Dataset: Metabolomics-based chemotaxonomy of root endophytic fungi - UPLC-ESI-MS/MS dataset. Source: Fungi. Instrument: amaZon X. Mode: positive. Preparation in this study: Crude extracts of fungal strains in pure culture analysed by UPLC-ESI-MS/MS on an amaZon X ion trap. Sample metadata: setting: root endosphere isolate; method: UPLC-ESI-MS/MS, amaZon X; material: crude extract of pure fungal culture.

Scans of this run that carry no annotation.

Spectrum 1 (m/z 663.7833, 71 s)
mz	rel_int
311.959	68
472.959	78
495.121	533
496.066	145
498.057	79
529.344	112
537.686	72
551.160	1000
552.151	278
607.179	534
607.362	555
608.369	441
615.303	74
618.492	69
618.809	65
638.476	112
646.272	72
646.804	128

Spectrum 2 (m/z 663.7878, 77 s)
mz	rel_int
294.866	75
330.683	96
334.026	226
385.147	74
423.929	90
488.082	73
495.106	223
495.987	103
524.272	209
551.283	860
552.177	230
557.116	144
568.493	211
587.428	72
607.347	1000
608.226	239
608.475	80
610.636	70

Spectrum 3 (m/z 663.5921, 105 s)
mz	rel_int
255.022	177
311.178	188
333.938	207
349.959	184
384.805	244
432.147	167
462.865	156
495.056	149
496.079	483
551.173	699
552.070	116
552.261	207
583.365	108
607.338	1000
608.300	485
608.554	230
635.334	160
636.570	154

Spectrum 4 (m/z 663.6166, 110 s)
mz	rel_int
237.959	146
383.116	183
456.779	143
477.084	297
494.953	205
495.437	191
551.222	1000
552.281	272
590.180	173
600.192	141
601.141	129
606.984	192
607.332	695
607.457	158
608.279	134
617.988	193
622.129	114
623.705	148

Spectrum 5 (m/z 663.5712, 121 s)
mz	rel_int
331.906	184
381.022	116
477.225	280
495.091	479
496.251	213
498.959	178
533.145	155
542.178	140
551.205	842
552.232	411
582.232	333
585.439	171
590.121	109
592.045	170
606.835	121
607.267	1000
608.252	230
643.200	164

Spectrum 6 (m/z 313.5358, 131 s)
mz	rel_int
105.084	504
109.053	384
137.051	492
261.057	621
276.932	1000
278.303	862

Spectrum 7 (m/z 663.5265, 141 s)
mz	rel_int
335.156	194
376.899	97
377.991	114
466.959	99
495.222	497
496.162	404
525.209	111
546.022	118
551.236	834
552.167	263
583.991	95
599.942	107
602.089	117
607.229	1000
607.609	105
608.172	267
608.917	193
644.942	241

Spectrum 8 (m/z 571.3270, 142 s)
mz	rel_int
296.210	375
356.992	339
379.084	379
382.022	410
437.056	313
452.835	544
471.303	417
497.990	499
500.115	341
506.959	315
523.115	332
538.085	345
551.072	599
552.960	1000
553.236	403
553.875	403
554.185	399
569.147	321

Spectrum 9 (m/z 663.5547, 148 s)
mz	rel_int
331.916	119
334.022	167
495.128	252
496.072	191
551.230	1000
552.310	340
552.867	160
553.523	143
561.180	136
585.022	107
606.827	140
607.381	508
608.262	556
625.208	108
626.116	170
626.803	103
638.586	98
643.865	140

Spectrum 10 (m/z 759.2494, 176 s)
mz	rel_int
495.087	106
545.941	105
569.977	188
575.773	109
578.108	234
579.524	104
580.085	834
580.887	126
581.112	276
591.058	1000
591.886	116
592.074	104
615.460	106
625.898	119
710.116	105
725.178	460
725.465	156
752.428	108

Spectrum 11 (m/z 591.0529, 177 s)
mz	rel_int
223.897	574
279.911	442
333.978	1000
342.959	510
380.772	433
387.718	588
389.460	767
411.719	612
411.936	563
412.956	729
425.897	635
499.146	765
516.343	443
517.203	534
530.178	441
541.038	703
556.990	423
570.554	475

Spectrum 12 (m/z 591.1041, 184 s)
mz	rel_int
255.084	491
318.959	454
333.930	487
335.959	451
336.772	360
367.179	664
380.052	483
412.866	510
419.865	336
478.178	372
491.053	360
514.367	430
519.335	798
534.022	337
563.803	377
571.356	477
571.950	1000
572.804	390
